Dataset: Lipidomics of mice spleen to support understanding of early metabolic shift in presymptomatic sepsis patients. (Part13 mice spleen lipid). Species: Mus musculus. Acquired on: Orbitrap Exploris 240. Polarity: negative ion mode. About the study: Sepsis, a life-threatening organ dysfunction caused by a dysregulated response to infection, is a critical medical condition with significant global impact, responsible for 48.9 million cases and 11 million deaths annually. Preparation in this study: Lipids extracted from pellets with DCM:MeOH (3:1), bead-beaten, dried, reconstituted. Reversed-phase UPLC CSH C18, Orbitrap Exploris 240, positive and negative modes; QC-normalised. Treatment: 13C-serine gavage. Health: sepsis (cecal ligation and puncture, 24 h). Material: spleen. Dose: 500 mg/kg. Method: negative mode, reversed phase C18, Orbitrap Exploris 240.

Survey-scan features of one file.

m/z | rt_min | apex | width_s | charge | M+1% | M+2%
799.140 | 5.38 | 2.7e5 | 27 | 1 | 75 | 61
730.178 | 5.38 | 2.5e5 | 9 | - | - | -
934.082 | 5.38 | 1.6e5 | 4 | - | - | -
924.056 | 5.39 | 2.2e5 | 8 | 1 | 70 | 93
966.546 | 5.39 | 1.9e5 | 5 | 1 | 41 | -
935.083 | 5.39 | 1.9e5 | 6 | 1 | 94 | -
949.160 | 5.39 | 1.8e5 | 5 | 1 | 70 | -
655.066 | 5.40 | 1.5e5 | 5 | - | - | -
1007.148 | 5.41 | 1.0e6 | 7 | 1 | 89 | 99
1032.045 | 5.41 | 2.8e5 | 6 | 1 | 75 | -
845.076 | 5.41 | 2.4e5 | 7 | - | - | -
1038.078 | 5.41 | 2.2e5 | 6 | - | - | -
830.104 | 5.41 | 1.6e5 | 7 | - | - | -
929.132 | 5.43 | 7.2e5 | 6 | 1 | 74 | 99
956.151 | 5.43 | 6.7e5 | 6 | 1 | 89 | 86
818.029 | 5.43 | 2.8e5 | 5 | 1 | 34 | -
741.213 | 5.43 | 2.4e5 | 5 | 1 | 62 | 39
846.078 | 5.43 | 2.2e5 | 5 | - | - | -
872.053 | 5.43 | 2.1e5 | 7 | 1 | 76 | 110
297.047 | 5.43 | 1.7e5 | 7 | - | - | -
952.140 | 5.43 | 1.6e5 | 5 | - | - | -
857.181 | 5.43 | 1.5e5 | 6 | 1 | 64 | 41
803.105 | 5.44 | 1.2e6 | 5 | 1 | 72 | 65
1020.018 | 5.44 | 5.8e5 | 6 | 1 | 71 | 54
785.180 | 5.44 | 4.1e5 | 6 | 1 | 75 | 62
1438.303 | 5.44 | 2.6e5 | 5 | - | - | -
876.152 | 5.44 | 2.6e5 | 7 | 1 | 66 | 43
1420.377 | 5.44 | 2.1e5 | 5 | 1 | 91 | 76
827.227 | 5.44 | 1.8e5 | 6 | 1 | 53 | 41
848.151 | 5.44 | 1.8e5 | 6 | 1 | 46 | -
939.160 | 5.44 | 1.7e5 | 6 | 1 | 89 | 79
882.080 | 5.44 | 1.6e5 | 4 | 1 | 85 | -
812.041 | 5.45 | 1.3e6 | 6 | 1 | 62 | -
1028.049 | 5.45 | 7.0e5 | 6 | 1 | 83 | 100
842.127 | 5.45 | 6.9e5 | 6 | 1 | 72 | 57
1018.020 | 5.45 | 4.3e5 | 6 | 1 | 94 | -
1439.303 | 5.45 | 4.1e5 | 5 | 1 | 114 | 85
820.070 | 5.45 | 3.1e5 | 11 | 1 | 54 | -
847.074 | 5.45 | 2.5e5 | 5 | 1 | 39 | 22
837.044 | 5.45 | 2.2e5 | 5 | 1 | 45 | 53
846.154 | 5.45 | 1.8e5 | 7 | - | - | -
1039.078 | 5.45 | 1.8e5 | 7 | 1 | 81 | -
884.052 | 5.47 | 2.4e5 | 10 | - | - | -
818.069 | 5.50 | 1.8e5 | 6 | - | - | -
871.548 | 5.51 | 1.6e5 | 5 | 1 | 51 | -
832.513 | 5.53 | 7.9e5 | 6 | 1 | 62 | 21
925.505 | 5.53 | 3.5e5 | 5 | 1 | 44 | 16
215.868 | 5.55 | 3.6e5 | 67 | - | - | -
798.529 | 5.55 | 3.2e5 | 7 | 1 | 42 | -
902.114 | 5.55 | 3.0e5 | 5 | 1 | 75 | 77
811.127 | 5.55 | 2.4e5 | 6 | 1 | 61 | 50
885.054 | 5.55 | 2.1e5 | 29 | - | - | -
938.043 | 5.55 | 1.9e5 | 6 | 1 | 94 | 72
239.949 | 5.55 | 1.8e5 | 37 | - | - | -
202.079 | 5.56 | 1.3e6 | 6 | - | - | -
789.144 | 5.56 | 7.9e5 | 5 | 1 | 69 | 53
892.082 | 5.56 | 4.7e5 | 8 | 1 | 81 | 85
876.038 | 5.56 | 4.0e5 | 5 | 1 | 70 | -
893.009 | 5.56 | 3.9e5 | 4 | 1 | 37 | -
815.138 | 5.56 | 3.7e5 | 5 | 1 | 72 | 59
831.112 | 5.56 | 3.5e5 | 5 | - | - | -
833.036 | 5.56 | 3.4e5 | 5 | - | - | -
835.032 | 5.56 | 3.2e5 | 5 | 1 | 56 | 40
928.015 | 5.56 | 3.2e5 | 5 | 1 | 82 | 94
901.038 | 5.56 | 3.0e5 | 6 | 1 | 65 | 65
802.121 | 5.56 | 2.2e5 | 5 | - | - | -
987.476 | 5.56 | 1.6e5 | 6 | - | - | -
834.036 | 5.57 | 3.3e5 | 5 | - | - | -
891.008 | 5.57 | 2.8e5 | 5 | 1 | 59 | -
866.007 | 5.57 | 2.2e5 | 4 | 1 | 70 | -
207.837 | 5.62 | 4.3e5 | 39 | - | - | -
205.840 | 5.62 | 3.8e5 | 47 | - | - | -
217.866 | 5.63 | 2.0e5 | 44 | - | - | -
884.054 | 5.64 | 2.2e5 | 21 | - | - | -
882.057 | 5.65 | 1.5e5 | 9 | 1 | 86 | -
1028.049 | 5.67 | 1.4e6 | 6 | 1 | 85 | 109
1020.018 | 5.67 | 7.0e5 | 7 | 1 | 70 | 53
1018.020 | 5.67 | 5.5e5 | 7 | 1 | 78 | -
1066.025 | 5.67 | 1.6e5 | 6 | 1 | 71 | 59
766.026 | 5.67 | 1.5e5 | 6 | 1 | 37 | 33
929.132 | 5.68 | 5.2e5 | 7 | 1 | 79 | -
849.111 | 5.68 | 2.6e5 | 6 | 1 | 70 | 55
985.051 | 5.68 | 1.5e5 | 5 | 1 | 54 | 51
874.560 | 5.69 | 1.4e6 | 14 | 1 | 54 | 18
896.153 | 5.69 | 1.4e6 | 7 | 1 | 49 | 20
1007.148 | 5.69 | 1.2e6 | 7 | 1 | 83 | -
956.153 | 5.69 | 7.1e5 | 6 | 1 | 75 | 75
1038.077 | 5.69 | 6.8e5 | 6 | 1 | 84 | 77
219.845 | 5.69 | 6.8e5 | 46 | - | - | -
932.130 | 5.69 | 3.0e5 | 9 | - | - | -
299.002 | 5.69 | 2.6e5 | 39 | - | - | -
255.822 | 5.69 | 2.0e5 | 38 | - | - | -
755.133 | 5.69 | 1.9e5 | 7 | - | - | -
1055.129 | 5.69 | 1.7e5 | 6 | 1 | 98 | 73
261.892 | 5.70 | 2.0e5 | 30 | - | - | -
502.138 | 5.70 | 1.6e5 | 31 | - | - | -
229.874 | 5.70 | 1.6e5 | 45 | - | - | -
210.950 | 5.71 | 5.4e5 | 47 | - | - | -
951.521 | 5.71 | 2.0e5 | 7 | 1 | 59 | 19
256.955 | 5.72 | 4.8e5 | 47 | - | - | -
221.842 | 5.72 | 4.6e5 | 45 | - | - | -
833.517 | 5.72 | 3.5e5 | 7 | 1 | 55 | 30
848.040 | 5.74 | 8.8e5 | 6 | 1 | 61 | 80
824.544 | 5.74 | 7.0e5 | 14 | 1 | 58 | 19
810.507 | 5.74 | 6.2e5 | 6 | 1 | 57 | 21
861.106 | 5.74 | 3.4e5 | 6 | 1 | 78 | 35
493.242 | 5.74 | 3.1e5 | 40 | - | - | -
760.492 | 5.74 | 3.0e5 | 6 | 1 | 60 | 22
881.030 | 5.74 | 2.9e5 | 5 | 1 | 48 | -
785.507 | 5.74 | 2.7e5 | 7 | 1 | 46 | -
821.533 | 5.74 | 2.6e5 | 8 | 1 | 57 | 18
802.121 | 5.74 | 1.6e5 | 6 | - | - | -
857.131 | 5.75 | 1.1e6 | 5 | 1 | 65 | -
789.144 | 5.75 | 8.3e5 | 5 | 1 | 70 | 59
779.115 | 5.75 | 4.5e5 | 5 | 1 | 61 | 98
868.003 | 5.75 | 3.3e5 | 5 | 1 | 64 | 107
919.073 | 5.75 | 2.5e5 | 5 | 1 | 65 | 77
257.819 | 5.75 | 2.2e5 | 38 | - | - | -
655.067 | 5.75 | 2.0e5 | 5 | - | - | -
801.119 | 5.75 | 1.9e5 | 5 | - | - | -
871.999 | 5.75 | 1.9e5 | 7 | - | - | -
827.982 | 5.75 | 1.7e5 | 6 | - | - | -
917.097 | 5.75 | 1.7e5 | 5 | 1 | 82 | -
806.138 | 5.75 | 1.6e5 | 3 | - | - | -
807.136 | 5.75 | 1.5e5 | 4 | 1 | 79 | -
863.162 | 5.76 | 9.4e5 | 6 | 1 | 86 | 76
817.158 | 5.76 | 6.2e5 | 6 | 1 | 81 | 68
954.050 | 5.76 | 4.5e5 | 5 | 1 | 68 | 39
774.529 | 5.76 | 4.5e5 | 8 | 1 | 48 | 13
747.115 | 5.76 | 3.3e5 | 5 | 1 | 49 | 25
221.025 | 5.76 | 3.1e5 | 46 | - | - | -
727.107 | 5.76 | 2.7e5 | 5 | - | - | -
937.998 | 5.76 | 2.6e5 | 5 | 1 | 71 | 87
853.136 | 5.76 | 2.5e5 | 5 | 1 | 79 | 87
858.069 | 5.76 | 2.2e5 | 5 | 1 | 35 | 42
880.152 | 5.76 | 2.1e5 | 5 | 1 | 65 | 60
728.108 | 5.76 | 2.1e5 | 5 | 1 | 69 | 39
838.011 | 5.78 | 1.0e6 | 6 | 1 | 60 | 97
952.051 | 5.78 | 4.1e5 | 5 | 1 | 89 | -
944.020 | 5.78 | 4.0e5 | 6 | 1 | 78 | 45
979.130 | 5.78 | 3.1e5 | 5 | 1 | 86 | 88
942.024 | 5.78 | 2.6e5 | 5 | 1 | 89 | -
829.980 | 5.78 | 2.4e5 | 7 | 1 | 59 | 79
948.025 | 5.78 | 1.7e5 | 5 | 1 | 73 | 39
962.081 | 5.78 | 1.6e5 | 5 | 1 | 92 | 81
341.049 | 5.79 | 2.5e5 | 47 | - | - | -
990.028 | 5.79 | 2.0e5 | 5 | 1 | 64 | 51
952.139 | 5.82 | 2.4e5 | 9 | - | - | -
936.125 | 5.82 | 1.7e5 | 8 | - | - | -
931.130 | 5.84 | 1.1e6 | 7 | 1 | 61 | 48
929.132 | 5.84 | 9.4e5 | 7 | 1 | 87 | -
849.111 | 5.84 | 4.3e5 | 6 | 1 | 70 | 58
877.145 | 5.84 | 1.9e5 | 6 | 1 | 55 | -
965.158 | 5.84 | 1.9e5 | 6 | 1 | 76 | 70
1064.027 | 5.84 | 1.6e5 | 6 | 1 | 88 | 106
1026.058 | 5.84 | 1.6e5 | 6 | 1 | 79 | -
1018.020 | 5.85 | 1.3e6 | 6 | 1 | 91 | -
956.151 | 5.85 | 9.3e5 | 7 | 1 | 86 | 74
1038.077 | 5.85 | 8.6e5 | 7 | 1 | 93 | 77
733.549 | 5.85 | 3.1e5 | 7 | 1 | 54 | 13
983.052 | 5.85 | 2.0e5 | 6 | 1 | 73 | 101
1055.129 | 5.85 | 1.6e5 | 6 | 1 | 83 | 58
782.040 | 5.87 | 7.4e5 | 5 | 1 | 45 | 27
770.013 | 5.87 | 5.5e5 | 6 | 1 | 54 | 62
768.016 | 5.87 | 4.6e5 | 6 | 1 | 64 | -
788.073 | 5.88 | 1.1e6 | 5 | 1 | 60 | 73
741.154 | 5.88 | 1.7e5 | 6 | 1 | 76 | -
798.102 | 5.90 | 2.7e5 | 5 | 1 | 66 | 52
808.513 | 5.92 | 7.7e5 | 10 | 1 | 54 | -
859.534 | 5.92 | 4.6e5 | 7 | 1 | 54 | -
939.161 | 5.94 | 5.7e5 | 6 | 1 | 87 | 66
758.497 | 5.94 | 4.7e5 | 8 | 1 | 50 | -
909.549 | 5.94 | 2.0e5 | 6 | 1 | 62 | -
895.082 | 5.95 | 2.2e5 | 9 | - | - | -
873.564 | 5.95 | 1.6e5 | 7 | - | - | -
876.039 | 5.96 | 2.9e5 | 7 | - | - | -
769.502 | 5.96 | 1.9e5 | 6 | 1 | 34 | -
891.010 | 5.97 | 4.3e5 | 7 | 1 | 81 | 94
815.139 | 5.97 | 3.9e5 | 5 | 1 | 59 | -
905.978 | 5.97 | 3.7e5 | 6 | 1 | 70 | 64
903.981 | 5.97 | 2.7e5 | 5 | 1 | 60 | -
671.099 | 5.97 | 2.7e5 | 6 | 1 | 58 | 41
909.090 | 5.97 | 2.3e5 | 5 | 1 | 60 | 47
893.086 | 5.97 | 2.2e5 | 12 | - | - | -
914.010 | 5.97 | 2.1e5 | 5 | 1 | 86 | 107
811.128 | 5.97 | 2.0e5 | 6 | 1 | 56 | -
203.074 | 5.97 | 1.8e5 | 7 | - | - | -
826.063 | 5.97 | 1.6e5 | 6 | 1 | 65 | -
828.155 | 5.97 | 1.5e5 | 5 | 1 | 51 | 45
888.061 | 5.98 | 1.2e6 | 7 | 1 | 66 | 60
831.112 | 5.98 | 4.0e5 | 7 | 1 | 80 | 100
866.008 | 5.98 | 3.6e5 | 5 | 1 | 67 | -
894.084 | 5.98 | 3.1e5 | 10 | - | - | -
1487.288 | 5.98 | 3.0e5 | 5 | 1 | 145 | -
905.112 | 5.98 | 2.8e5 | 7 | 1 | 71 | 58
877.039 | 5.98 | 2.7e5 | 5 | - | - | -
928.017 | 5.98 | 2.4e5 | 7 | 1 | 79 | -
902.037 | 5.98 | 2.0e5 | 5 | 1 | 60 | -
833.035 | 5.98 | 1.9e5 | 6 | 1 | 68 | 85
901.037 | 5.98 | 1.8e5 | 6 | - | - | -
